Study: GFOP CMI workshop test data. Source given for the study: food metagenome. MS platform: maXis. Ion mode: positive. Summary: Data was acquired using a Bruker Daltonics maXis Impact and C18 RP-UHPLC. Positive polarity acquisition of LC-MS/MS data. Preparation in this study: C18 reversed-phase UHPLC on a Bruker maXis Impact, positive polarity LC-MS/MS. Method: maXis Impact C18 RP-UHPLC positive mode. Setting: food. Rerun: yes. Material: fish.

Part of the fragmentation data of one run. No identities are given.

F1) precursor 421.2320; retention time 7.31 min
110.073:91 131.001:73 146.981:336 156.078:80 203.046:110 221.056:168 321.143:674 331.264:162 419.184:665 421.229:999

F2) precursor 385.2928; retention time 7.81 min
324.325:159 385.294:999

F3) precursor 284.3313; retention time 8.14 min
85.103:40 135.040:48 201.055:195 284.329:999

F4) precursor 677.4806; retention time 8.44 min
125.000:15 133.089:16 184.074:390 185.075:33 353.264:24 367.199:27 368.201:14 677.482:999

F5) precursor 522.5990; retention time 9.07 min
184.072:42 270.317:32 381.336:21 522.599:999

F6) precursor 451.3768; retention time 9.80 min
184.074:54 451.375:999

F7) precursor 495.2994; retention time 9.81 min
494.567:985 495.301:999 495.569:399

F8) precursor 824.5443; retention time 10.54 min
146.984:61 184.073:999 185.075:87 341.305:199 342.309:70 649.519:161 650.524:106 665.514:118 666.525:57 822.563:53

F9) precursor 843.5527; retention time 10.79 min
87.045:71 93.070:45 184.073:734 475.291:60 649.423:63 699.531:692 700.540:389 701.543:143 841.562:71 843.554:999

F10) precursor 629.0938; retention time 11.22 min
438.787:58 447.299:46 474.312:66 629.093:999

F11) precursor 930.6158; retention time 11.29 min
115.075:30 200.120:43 475.283:34 533.323:29 649.408:30 707.469:39 765.502:35 928.133:38 928.644:50 930.616:999

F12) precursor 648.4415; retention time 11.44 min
264.270:47 389.256:54 467.313:36 648.439:999

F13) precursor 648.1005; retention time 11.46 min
87.043:39 264.267:67 337.101:41 447.296:38 452.281:42 475.288:63 496.319:41 632.416:39 645.552:44 648.103:999

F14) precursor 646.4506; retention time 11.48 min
264.266:767 389.249:598 447.298:633 621.409:598 632.418:999

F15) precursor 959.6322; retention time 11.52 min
157.120:47 203.125:46 475.284:63 533.335:56 591.375:49 707.447:73 765.487:57 957.158:53 957.646:63 959.640:999

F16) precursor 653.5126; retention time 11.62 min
337.102:38 653.511:999

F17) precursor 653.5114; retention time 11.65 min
337.103:42 653.511:999

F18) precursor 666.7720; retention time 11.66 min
87.048:100 423.260:88 452.284:91 475.285:65 510.320:64 663.502:263 664.502:130 666.767:999

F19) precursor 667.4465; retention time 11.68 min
258.171:51 481.805:45 510.330:71 533.329:51 649.415:75 651.762:61 652.095:42 667.444:999

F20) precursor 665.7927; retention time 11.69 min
423.266:684 496.831:602 591.368:691 651.419:999 651.768:841 652.105:835

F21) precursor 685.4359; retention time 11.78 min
609.396:6 685.436:999

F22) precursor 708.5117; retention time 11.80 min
439.205:90 495.266:563 496.268:171 551.328:845 552.331:290 607.391:999 608.394:361 663.453:965 664.456:466 665.459:101

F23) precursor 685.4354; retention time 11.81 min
665.461:5 685.437:999

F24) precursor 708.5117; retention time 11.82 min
495.267:649 496.270:234 551.329:940 552.332:369 607.391:999 608.394:462 609.398:94 663.454:935 664.457:446 665.460:112

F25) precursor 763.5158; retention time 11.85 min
101.071:999 102.075:77 184.073:230 313.275:68 623.504:627 624.511:291 625.510:57

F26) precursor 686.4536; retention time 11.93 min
157.122:35 417.244:34 452.286:43 475.281:64 511.331:36 670.783:46 671.120:81 671.455:52 671.785:38 686.452:999

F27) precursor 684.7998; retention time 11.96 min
414.406:652 417.251:974 475.286:847 510.332:847 588.388:643 671.114:999 671.469:872

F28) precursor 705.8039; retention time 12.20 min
184.074:62 394.241:53 417.253:43 423.771:60 452.278:61 481.307:71 510.328:59 655.444:51 690.468:88 705.800:999

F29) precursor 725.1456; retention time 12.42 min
475.287:55 539.358:67 568.368:53 685.434:103 710.480:55 725.149:999

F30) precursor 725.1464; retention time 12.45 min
423.263:52 452.281:83 510.333:49 539.352:58 685.437:102 686.440:64 709.815:53 721.574:45 725.145:999
